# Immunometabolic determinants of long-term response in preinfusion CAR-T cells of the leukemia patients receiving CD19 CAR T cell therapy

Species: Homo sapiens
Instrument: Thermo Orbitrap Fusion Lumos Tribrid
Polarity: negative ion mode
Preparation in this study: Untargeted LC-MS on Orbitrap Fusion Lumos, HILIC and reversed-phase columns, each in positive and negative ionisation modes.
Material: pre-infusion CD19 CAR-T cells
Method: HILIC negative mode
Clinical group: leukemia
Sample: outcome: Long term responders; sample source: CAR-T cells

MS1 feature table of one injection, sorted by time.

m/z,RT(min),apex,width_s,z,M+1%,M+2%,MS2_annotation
257.8190,5.74,1.7e6,6,-,-,-,
259.8160,5.74,5.7e5,6,-,-,-,
263.9497,5.74,5.5e5,5,1,9,30,
223.0288,5.77,3.5e5,5,-,-,-,
119.0350,5.79,5.2e5,20,-,-,-,
89.0244,5.79,1.0e7,2,1,4,1,
119.0170,5.79,8.5e5,5,1,4,3,
89.0244,5.81,9.5e6,10,1,4,1,
208.9343,5.81,1.9e6,19,-,-,-,
232.9246,5.82,9.5e5,14,-,-,-,
286.9119,5.83,8.3e5,14,-,-,-,
210.9313,5.83,8.0e5,16,-,-,-,
288.9089,5.83,3.4e5,14,-,-,-,
89.0245,5.96,7.1e6,2,-,-,-,
202.0899,6.00,3.5e5,14,-,-,-,
89.0245,6.01,8.2e6,2,-,-,-,
119.0170,6.05,5.9e5,7,-,-,-,
89.0244,6.06,6.9e6,4,-,-,-,
223.0335,6.07,5.8e5,10,1,9,32,
165.0750,6.08,2.8e7,9,1,9,-,
287.9940,6.08,2.8e6,14,1,13,2,
148.0485,6.08,1.1e6,9,1,8,-,
353.1392,6.08,5.4e5,8,1,18,-,
164.0718,6.08,5.3e5,8,-,-,-,
88.0040,6.08,5.0e5,2,-,-,-,
247.0779,6.08,1.8e6,10,1,12,-,
202.0643,6.08,4.3e5,10,-,-,-,
116.9285,6.09,6.8e5,12,-,-,-,
119.0171,6.10,6.4e5,22,-,-,-,
119.0350,6.11,5.3e5,27,-,-,-,
128.0353,6.12,3.8e5,6,-,-,-,C5H6NO3-
89.0244,6.16,3.4e6,10,-,-,-,
128.0353,6.17,4.2e5,3,-,-,-,C5H6NO3-
88.0040,6.18,5.1e5,27,1,3,-,
172.9578,6.23,1.0e6,17,-,-,-,
146.9660,6.24,1.0e6,14,-,-,-,
89.0244,6.27,1.6e6,11,-,-,-,
75.0088,6.27,1.1e6,2,-,-,-,
77.0546,6.29,2.4e6,2,-,-,-,
225.0295,6.30,6.5e5,3,1,7,-,
206.0217,6.31,1.0e6,4,1,4,-,
203.0473,6.31,4.6e5,6,1,11,-,
309.0422,6.32,1.8e6,3,1,9,2,
287.0601,6.32,1.5e6,4,1,10,2,
453.0762,6.32,3.7e5,3,1,12,-,
265.0780,6.33,5.1e6,4,1,8,2,
88.0671,6.33,8.8e5,2,-,-,-,
121.0444,6.34,1.0e8,5,1,0,1,
77.0546,6.34,1.1e7,5,1,3,-,
122.0477,6.34,5.0e6,5,-,-,-,
102.0277,6.34,2.0e6,5,1,4,-,
120.0384,6.34,1.9e6,5,-,-,-,
106.0776,6.35,3.1e6,5,-,-,-,
88.0670,6.35,2.4e6,4,-,-,-,
317.0864,6.35,1.9e6,4,1,4,-,
339.0683,6.35,1.5e6,5,1,4,1,
117.0195,6.35,1.3e6,11,1,10,-,
201.9982,6.35,5.5e5,6,-,-,-,
290.0037,6.35,3.5e5,6,1,14,-,
150.0676,6.36,2.6e6,4,-,-,-,
295.1044,6.36,2.0e6,4,1,4,2,
86.0514,6.36,8.0e5,3,-,-,-,
202.0898,6.36,6.4e5,5,-,-,-,
202.0931,6.36,3.8e5,7,-,-,-,
151.0707,6.37,6.0e7,5,1,0,1,
106.0777,6.37,3.4e6,4,-,-,-,
325.1307,6.37,8.9e5,4,-,-,-,
173.0526,6.38,3.4e6,5,-,-,-,
369.0945,6.38,1.8e6,4,-,-,-,
347.1127,6.38,1.6e6,4,-,-,-,
202.0621,6.38,5.5e5,5,-,-,-,
303.1235,6.38,4.6e5,5,1,13,-,
255.0557,6.40,8.6e5,6,-,-,-,
217.0482,6.41,3.8e6,9,1,6,30,
141.0169,6.42,8.4e6,11,1,5,1,
244.0673,6.43,5.7e5,10,1,7,-,
89.0245,6.44,1.3e6,4,-,-,-,
116.9286,6.48,4.1e5,9,-,-,-,
268.0801,6.48,3.8e5,6,1,11,-,
186.0772,6.48,3.2e6,10,1,9,1,C8H12NO4-
232.9246,6.48,5.2e5,7,-,-,-,
208.9343,6.48,3.5e5,6,-,-,-,
172.9579,6.49,8.6e5,7,-,-,-,
146.9660,6.49,4.5e5,5,-,-,-,
89.0245,6.51,1.3e6,3,-,-,-,
85.0043,6.52,8.4e5,9,1,2,-,
128.0353,6.52,3.7e5,8,-,-,-,C5H6NO3-
181.0718,6.53,9.4e6,3,1,7,1,
119.0170,6.53,5.7e5,6,-,-,-,
119.0351,6.53,5.1e5,16,-,-,-,
156.9908,6.57,5.4e7,5,1,5,8,
352.9448,6.57,4.6e6,4,1,8,22,
450.9220,6.57,2.6e6,4,1,10,26,
254.9677,6.57,1.9e6,4,1,7,13,
548.8991,6.57,9.6e5,5,1,16,34,
646.8767,6.57,6.4e5,4,1,14,44,
142.9752,6.57,5.8e5,5,1,4,8,
119.0350,6.57,4.8e5,11,-,-,-,
132.9465,6.57,4.7e5,5,-,-,-,
202.0644,6.57,4.3e5,6,-,-,-,
119.0170,6.59,3.9e5,3,-,-,-,
119.0171,6.61,5.6e5,13,-,-,-,
221.0306,6.61,5.1e5,3,-,-,-,
134.0473,6.62,1.0e6,33,-,-,-,Adenine; C5H5N5 [M-H]-
146.9660,6.74,8.9e5,11,-,-,-,
208.9344,6.74,4.0e5,15,-,-,-,
88.0040,6.76,5.8e5,19,-,-,-,
75.0087,6.78,1.3e6,25,-,-,-,
89.0244,6.82,1.5e6,17,-,-,-,C3H5O3-
85.0044,6.82,6.7e5,20,-,-,-,
112.9993,6.82,5.1e5,17,-,-,-,
287.9942,6.83,2.4e6,10,1,13,2,
172.9579,6.84,1.7e6,17,-,-,-,
206.1246,6.84,1.0e6,6,1,7,-,
119.0170,6.84,5.9e5,4,-,-,-,
154.9475,6.84,4.0e5,17,-,-,-,
171.0663,6.84,4.0e5,4,1,9,-,
124.1219,6.85,1.3e7,5,1,6,1,
181.0718,6.85,5.7e6,6,1,6,1,
217.0483,6.85,2.1e6,8,1,6,32,
244.0673,6.85,8.0e5,7,1,7,-,
186.0772,6.86,1.7e6,18,1,8,-,C8H12NO4-
131.0350,6.86,1.6e6,4,1,5,-,C5H7O4-
88.0040,6.87,5.4e5,4,-,-,-,
117.0194,6.87,1.7e6,7,1,4,-,
103.0037,6.87,9.6e5,3,-,-,-,
128.0354,6.89,5.8e5,21,-,-,-,C5H6NO3-
124.0075,6.90,6.5e6,3,1,2,4,C2H7NO3S [M-H]-
112.9857,6.90,1.7e6,19,-,-,-,
75.0087,6.90,1.5e6,10,-,-,-,
232.9247,6.90,7.3e5,16,-,-,-,
119.0350,6.90,6.3e5,12,-,-,-,
155.0018,6.90,5.9e5,19,1,3,-,
88.0041,6.90,5.4e5,3,-,-,-,
79.9574,6.90,3.9e5,2,-,-,-,
206.0097,6.91,6.7e5,8,-,-,-,
85.0044,6.91,6.3e5,16,-,-,-,
134.0472,6.92,9.8e5,3,-,-,-,C5H5N5 [M-H]-
128.0354,6.92,4.6e5,4,-,-,-,C5H6NO3-
119.0170,6.93,8.8e5,10,-,-,-,
221.0306,6.93,6.7e5,2,-,-,-,
221.0042,6.95,5.5e5,4,-,-,-,
157.0118,6.95,3.6e5,7,-,-,-,
118.9696,6.96,6.5e5,7,-,-,-,
116.9725,6.98,2.0e6,4,-,-,-,
635.0416,6.98,1.1e6,7,1,16,-,
141.0170,6.99,3.6e8,8,1,5,1,
202.0900,6.99,7.4e6,6,-,-,-,
127.0014,6.99,4.3e6,8,1,5,-,
202.0884,6.99,3.6e6,8,-,-,-,
202.0963,6.99,2.8e6,6,-,-,-,
201.6849,6.99,2.0e6,4,-,-,-,
455.0142,6.99,1.3e6,6,-,-,-,
202.0534,6.99,1.2e6,8,-,-,-,
201.3524,6.99,1.1e6,4,-,-,-,
202.8092,6.99,1.1e6,6,-,-,-,
178.2895,6.99,7.7e5,4,-,-,-,
201.0713,6.99,7.3e5,7,-,-,-,
209.0038,6.99,6.6e5,7,-,-,-,
444.9854,6.99,6.3e5,6,-,-,-,
140.7864,6.99,4.8e5,4,-,-,-,
303.0075,6.99,4.0e5,11,-,-,-,
756.0429,6.99,3.5e5,7,2,46,-,
305.0231,7.00,1.1e8,7,1,9,2,
387.0263,7.00,1.0e8,7,1,10,2,
469.0292,7.00,6.2e7,7,1,12,3,
551.0328,7.00,4.2e7,7,1,15,4,
202.0579,7.00,2.5e6,5,-,-,-,
291.0076,7.00,2.0e6,7,-,-,-,
373.0108,7.00,1.9e6,7,-,-,-,
362.9821,7.00,1.0e6,7,-,-,-,
537.0173,7.00,9.3e5,7,1,18,-,
280.9787,7.00,7.6e5,6,-,-,-,
526.9883,7.00,5.5e5,5,-,-,-,
223.0200,7.01,6.1e7,7,1,7,1,
633.0365,7.01,2.8e7,7,1,17,-,
715.0402,7.01,1.8e7,6,1,21,6,
797.0438,7.01,4.8e6,6,1,26,6,
202.0931,7.01,4.7e6,7,-,-,-,
201.9987,7.01,1.9e6,7,-,-,-,
619.0208,7.01,7.0e5,5,-,-,-,
89.8136,7.01,5.0e5,7,-,-,-,
701.0251,7.01,4.2e5,7,-,-,-,
141.0236,7.02,2.9e6,5,-,-,-,
127.9966,7.02,6.6e5,8,-,-,-,
141.0276,7.02,6.3e5,7,-,-,-,
178.2945,7.02,5.9e5,7,-,-,-,
141.0294,7.02,5.1e5,9,-,-,-,
142.0230,7.02,3.5e5,7,-,-,-,
202.0644,7.03,6.9e6,7,-,-,-,
202.0993,7.03,1.6e6,8,-,-,-,
202.4747,7.03,1.6e6,5,-,-,-,
202.1024,7.03,1.1e6,8,-,-,-,
134.0473,7.03,8.4e5,8,-,-,-,Adenine; C5H5N5 [M-H]-
202.0612,7.04,3.5e6,3,-,-,-,
119.0350,7.04,6.6e5,12,-,-,-,
201.6817,7.05,7.3e5,6,-,-,-,
89.0244,7.09,6.7e5,2,-,-,-,
221.0041,7.09,4.5e5,4,-,-,-,
119.0170,7.11,8.8e5,4,-,-,-,
